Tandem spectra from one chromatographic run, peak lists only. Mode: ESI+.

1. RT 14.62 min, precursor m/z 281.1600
207.1537 | 1000 / 206.1796 | 475 / 205.1679 | 259 / 151.0811 | 125 / 245.3114 | 83 /
149.0948 | 83 / 150.1397 | 66 / 207.9663 | 59 / 223.2711 | 33

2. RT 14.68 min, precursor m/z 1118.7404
133.0857 | 1000 / 247.2054 | 891 / 291.2314 | 599 / 121.0645 | 286 / 147.0802 | 189 /
177.1127 | 160 / 131.0701 | 156 / 165.0905 | 145 / 149.0958 | 119 / 273.2209 | 100 /
117.0906 | 94 / 163.1117 | 83 / 151.9617 | 78 / 151.9174 | 77 / 541.6053 | 73 /
291.9031 | 70 / 149.0157 | 66 / 597.5927 | 65 / 452.7683 | 65 / 190.8291 | 60 /
160.9081 | 60 / 879.7637 | 60

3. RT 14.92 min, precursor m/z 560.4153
515.5452 | 1000 / 516.5343 | 704 / 403.3798 | 203 / 404.3665 | 90 / 321.3098 | 56 /
277.3265 | 31 / 322.3591 | 30

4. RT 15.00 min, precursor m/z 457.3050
399.3893 | 1000 / 439.4432 | 197 / 385.4741 | 81 / 438.5088 | 68 / 440.3708 | 45 /
412.4856 | 43 / 411.5063 | 38 / 425.3244 | 37 / 400.3988 | 30

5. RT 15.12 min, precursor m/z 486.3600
399.3725 | 1000 / 441.5379 | 268 / 469.4524 | 262 / 468.4758 | 244 / 423.3702 | 194 /
427.4697 | 132 / 405.4413 | 85 / 451.5393 | 80 / 467.5010 | 61 / 450.4309 | 59 /
477.0103 | 44 / 428.4562 | 41 / 387.4138 | 40 / 426.4565 | 39 / 351.3946 | 38 /
422.4290 | 36 / 315.3456 | 31

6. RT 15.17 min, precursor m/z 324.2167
279.2361 | 1000 / 252.3177 | 99 / 264.3304 | 91 / 262.3209 | 47 / 255.2019 | 46 /
225.7525 | 41 / 95.1190 | 40 / 268.2687 | 39 / 292.3510 | 39 / 235.2678 | 36 /
308.2098 | 34 / 269.2185 | 34 / 203.2573 | 32 / 267.2025 | 31

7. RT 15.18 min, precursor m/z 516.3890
472.4626 | 1000 / 471.4914 | 462 / 360.3162 | 182 / 359.3127 | 177

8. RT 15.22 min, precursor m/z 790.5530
773.7029 | 1000 / 605.7193 | 373 / 227.2087 | 255 / 359.3149 | 41

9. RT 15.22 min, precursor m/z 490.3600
361.2119 | 1000 / 431.2176 | 941 / 104.1070 | 739 / 473.3369 | 703 / 133.0858 | 647 /
360.2091 | 580 / 279.2227 | 331 / 165.0904 | 294 / 134.0894 | 253 / 166.0941 | 228 /
177.1117 | 222 / 278.2192 | 215 / 277.2166 | 183 / 121.0647 | 171 / 178.1156 | 125 /
209.1159 | 112 / 359.2045 | 100 / 210.1210 | 98 / 167.0980 | 88 / 323.2464 | 79 /
135.0897 | 79 / 179.1164 | 75

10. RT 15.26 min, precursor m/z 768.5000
103.0390 | 1000 / 104.0423 | 199 / 277.2161 | 154 / 278.2193 | 150 / 768.5098 | 147 /
147.0652 | 109 / 233.1904 | 94 / 234.1933 | 85 / 105.0431 | 76 / 279.2229 | 66 /
235.1170 | 64 / 165.0906 | 64 / 133.0860 | 61 / 121.0651 | 49 / 147.0806 | 40 /
191.0916 | 37 / 236.1209 | 32

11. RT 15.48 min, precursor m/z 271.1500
165.1754 | 1000 / 209.2577 | 458 / 177.1883 | 319 / 89.1184 | 229 / 133.1334 | 225 /
183.2316 | 137 / 253.2191 | 93 / 227.2279 | 90 / 121.1141 | 83

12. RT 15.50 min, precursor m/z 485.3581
467.5717 | 1000 / 425.3272 | 698 / 468.5193 | 543 / 427.5161 | 280 / 453.5515 | 266 /
439.4228 | 234 / 466.8216 | 229 / 450.7807 | 189 / 476.9186 | 185 / 426.5110 | 177 /
429.4569 | 163 / 411.4732 | 144 / 449.2658 | 124 / 373.3368 | 121 / 421.7466 | 112 /
443.4131 | 103 / 457.4578 | 94 / 428.4930 | 88 / 423.4657 | 82 / 295.3550 | 81 /
300.9298 | 79 / 444.2648 | 78

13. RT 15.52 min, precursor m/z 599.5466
460.5567 | 1000 / 486.5960 | 133 / 348.3928 | 106 / 488.5214 | 69 / 461.1675 | 62 /
140.1229 | 62 / 581.4969 | 56 / 582.5029 | 56 / 543.4073 | 39 / 459.4955 | 37 /
541.5674 | 35 / 567.4030 | 32

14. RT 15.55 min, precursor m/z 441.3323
381.4609 | 1000 / 367.4115 | 678 / 422.9570 | 653 / 385.4571 | 469 / 365.4427 | 417 /
399.4397 | 336 / 379.4599 | 304 / 400.4749 | 274 / 297.3476 | 265 / 392.0765 | 237 /
343.0225 | 210 / 149.1715 | 195 / 350.1934 | 187 / 287.3274 | 186 / 401.3001 | 181 /
221.2509 | 178 / 325.3795 | 175 / 411.7608 | 157 / 311.3788 | 145 / 342.0107 | 145 /
356.3488 | 137

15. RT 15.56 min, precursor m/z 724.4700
103.0390 | 1000 / 277.2164 | 145 / 104.0423 | 145 / 278.2194 | 140 / 233.1899 | 110 /
234.1931 | 89 / 147.0651 | 80 / 165.0908 | 66 / 121.0648 | 64 / 133.0859 | 50 /
147.0804 | 49 / 235.1175 | 34 / 105.0432 | 32

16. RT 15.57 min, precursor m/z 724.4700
706.6891 | 1000 / 235.2269 | 270 / 594.5584 | 267 / 707.6733 | 266 / 279.2831 | 161 /
236.1877 | 155 / 322.4012 | 154 / 323.3826 | 88 / 280.2700 | 86 / 593.4897 | 84 /
595.5183 | 83 / 191.1663 | 79 / 324.3446 | 49 / 705.5454 | 47 / 367.3808 | 43 /
368.3217 | 38 / 255.2834 | 37 / 412.4455 | 37 / 411.4766 | 35 / 299.3577 | 34 /
303.3763 | 32

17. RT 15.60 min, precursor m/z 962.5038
777.6761 | 1000 / 493.4488 | 921 / 945.8595 | 343 / 944.9407 | 146 / 209.2219 | 54 /
227.2183 | 41 / 778.7063 | 34 / 926.6361 | 32

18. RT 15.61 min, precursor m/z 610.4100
593.5288 | 1000 / 355.1646 | 212 / 227.2374 | 135

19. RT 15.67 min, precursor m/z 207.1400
151.1206 | 1000 / 149.1932 | 438 / 150.0467 | 171 / 179.2289 | 159 / 135.0651 | 108 /
179.9377 | 104 / 138.0119 | 66 / 202.1892 | 65 / 151.9319 | 44 / 125.1633 | 43

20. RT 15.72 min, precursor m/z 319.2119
197.2246 | 1000 / 263.1645 | 924 / 301.3329 | 725 / 137.1686 | 215 / 179.0993 | 136 /
149.1206 | 135 / 207.1457 | 115 / 198.0650 | 81 / 283.2988 | 81 / 151.1704 | 70 /
273.3318 | 62 / 135.1174 | 58 / 302.3412 | 56 / 259.2091 | 45 / 123.1317 | 39 /
141.1661 | 36 / 139.1418 | 35 / 191.1847 | 31

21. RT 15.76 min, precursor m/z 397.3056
379.3564 | 1000 / 207.2201 | 212 / 163.1430 | 168 / 365.2486 | 167 / 337.3555 | 151 /
351.3951 | 140 / 380.3596 | 109 / 341.2459 | 90 / 339.2593 | 89 / 275.3167 | 86 /
352.3810 | 75 / 149.1288 | 51 / 323.3736 | 47 / 325.3748 | 43 / 321.2583 | 41 /
109.0715 | 39 / 225.2750 | 37 / 355.3108 | 35 / 319.3348 | 34 / 281.1651 | 31 /
295.3559 | 30

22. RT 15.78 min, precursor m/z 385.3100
268.2637 | 1000 / 322.8928 | 172 / 179.0572 | 151 / 171.8764 | 150 / 97.0649 | 148 /
285.3152 | 145 / 114.1253 | 131

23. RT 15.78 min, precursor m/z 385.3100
273.3263 | 1000 / 272.3201 | 709 / 227.2395 | 354 / 228.2495 | 245 / 271.2982 | 159 /
269.2395 | 127 / 318.0674 | 45 / 366.7933 | 44 / 255.3091 | 37 / 249.2586 | 30

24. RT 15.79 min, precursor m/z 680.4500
103.0390 | 1000 / 104.0423 | 189 / 278.2196 | 129 / 277.2160 | 117 / 233.1896 | 91 /
105.0432 | 85 / 147.0652 | 77 / 165.0907 | 75 / 279.2223 | 71 / 234.1929 | 71 /
121.0647 | 60 / 147.0801 | 47 / 133.0861 | 41 / 166.0942 | 35 / 235.1963 | 33

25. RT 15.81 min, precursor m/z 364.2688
207.0856 | 1000 / 109.1010 | 852 / 101.0961 | 800 / 149.0242 | 625 / 95.0853 | 456 /
123.1164 | 412 / 151.1488 | 410 / 346.2917 | 385 / 163.0950 | 347 / 357.2585 | 302 /
279.8951 | 282 / 149.0569 | 272 / 139.1038 | 254

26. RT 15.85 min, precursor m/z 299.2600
271.2827 | 1000 / 281.1897 | 147 / 243.1372 | 136 / 241.1570 | 116 / 135.0801 | 112 /
246.2319 | 91 / 271.2057 | 86 / 225.1270 | 84 / 215.1069 | 73 / 257.1778 | 68 /
189.0184 | 63 / 138.0979 | 60

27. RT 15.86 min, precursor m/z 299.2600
271.3274 | 1000 / 199.0945 | 508 / 257.2941 | 246 / 254.9934 | 177 / 254.1986 | 93 /
272.2855 | 78 / 216.2226 | 69 / 157.1671 | 66 / 240.2099 | 66 / 228.0177 | 62 /
175.0138 | 61 / 265.3309 | 60 / 199.8106 | 50 / 235.2871 | 49 / 212.1729 | 46

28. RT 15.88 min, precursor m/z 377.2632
345.3555 | 1000 / 359.3873 | 139 / 346.1976 | 39

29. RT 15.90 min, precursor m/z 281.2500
263.2970 | 1000 / 245.2941 | 276 / 223.2429 | 209 / 264.1573 | 114 / 221.2737 | 105 /
207.2139 | 80 / 225.1902 | 79 / 165.1223 | 69 / 239.2437 | 58 / 197.1960 | 54 /
123.0511 | 52 / 179.1854 | 47 / 149.1613 | 40 / 111.1470 | 37 / 183.2151 | 36 /
193.1582 | 33 / 189.1736 | 32 / 169.1786 | 31

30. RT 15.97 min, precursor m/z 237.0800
195.0359 | 1000 / 116.9680 | 945 / 166.0943 | 259 / 152.0786 | 170 / 165.0909 | 132 /
134.9784 | 114 / 218.1619 | 113 / 151.0753 | 98 / 180.1098 | 75 / 148.0837 | 54 /
237.0830 | 45 / 176.1150 | 36 / 95.0856 | 36 / 152.9890 | 33 / 179.1063 | 31 /
96.0889 | 30

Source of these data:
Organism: Homo sapiens
MS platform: LTQ Orbitrap Velos
Preparation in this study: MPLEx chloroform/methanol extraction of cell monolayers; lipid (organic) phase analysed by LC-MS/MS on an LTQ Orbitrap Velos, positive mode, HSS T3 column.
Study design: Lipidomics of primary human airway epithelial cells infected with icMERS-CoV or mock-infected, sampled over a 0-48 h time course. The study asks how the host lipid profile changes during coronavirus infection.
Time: 12 h
Material: primary human airway epithelial cells
Treatment: icMERS-CoV infection
Method: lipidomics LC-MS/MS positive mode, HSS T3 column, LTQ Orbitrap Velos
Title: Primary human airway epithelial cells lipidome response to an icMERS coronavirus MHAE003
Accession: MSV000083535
